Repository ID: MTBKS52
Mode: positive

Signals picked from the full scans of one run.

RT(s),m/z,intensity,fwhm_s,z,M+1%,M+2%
1070,313.891,6.1e1,2,-,-,-
1070,182.966,3.2e2,5,-,-,-
1070,223.985,1.8e2,5,1,20,-
1070,243.882,1.3e2,6,-,-,-
1070,270.879,1.3e2,4,-,-,-
1070,165.985,8.7e1,6,-,-,-
1070,284.902,7.8e1,4,-,-,-
1070,245.873,7.1e1,4,-,-,-
1070,183.966,5.9e1,5,-,-,-
1071,282.903,1.2e2,7,-,-,-
1071,239.884,7.2e1,4,-,-,-
1071,112.970,5.1e1,2,-,-,-
1072,300.890,1.3e2,3,-,-,-
1072,328.886,6.5e1,3,-,-,-
1073,254.908,7.5e1,5,-,-,-
1073,253.902,5.8e1,5,-,-,-
1073,241.878,5.0e2,6,1,23,-
1073,172.959,9.9e1,3,-,-,-
1073,313.805,6.3e1,4,-,-,-
1073,341.798,6.1e1,3,-,-,-
1074,131.935,7.5e1,4,-,-,-
1074,169.980,7.6e1,9,-,-,-
1075,182.978,2.2e2,2,-,-,-
1075,110.023,2.0e2,17,-,-,-
1076,128.956,1.9e2,17,-,-,-
1076,111.987,9.7e1,8,-,-,-
1076,159.968,6.8e1,8,-,-,-
1076,111.981,1.2e2,21,-,-,-
1076,139.968,5.6e1,4,-,-,-
1077,258.877,1.5e2,8,-,-,-
1077,408.767,6.1e1,10,1,30,-
1077,112.965,5.7e1,6,-,-,-
1077,158.962,4.6e2,19,-,-,-
1077,130.970,3.1e2,20,-,-,-
1077,182.982,2.3e2,12,-,-,-
1077,171.996,7.2e1,5,-,-,-
1077,453.763,6.6e1,5,-,-,-
1078,154.992,1.9e2,16,-,-,-
1078,147.972,6.7e1,13,-,-,-
1078,139.969,7.7e1,26,-,-,-
1078,275.880,6.0e1,7,-,-,-
1079,114.971,7.0e1,12,-,-,-
1080,303.873,7.0e1,8,-,-,-
1081,113.966,6.0e2,31,-,-,-
1082,334.860,5.6e1,8,-,-,-
1083,234.945,6.8e1,10,-,-,-
1085,258.880,1.2e2,16,-,-,-
1085,159.970,6.3e1,20,-,-,-
1088,287.880,8.5e1,14,-,-,-
1088,193.922,6.8e1,17,-,-,-
1090,287.879,8.9e1,7,1,19,-
1091,141.959,6.1e2,54,-,-,-
1092,246.859,1.2e2,22,-,-,-
1093,142.965,7.7e1,35,-,-,-
1101,182.984,6.3e1,6,-,-,-
1110,139.969,5.4e1,17,-,-,-
1110,128.957,6.1e1,22,-,-,-
1111,258.884,5.9e1,3,-,-,-
1131,145.941,5.8e1,4,-,-,-
1144,158.963,9.7e1,21,-,-,-
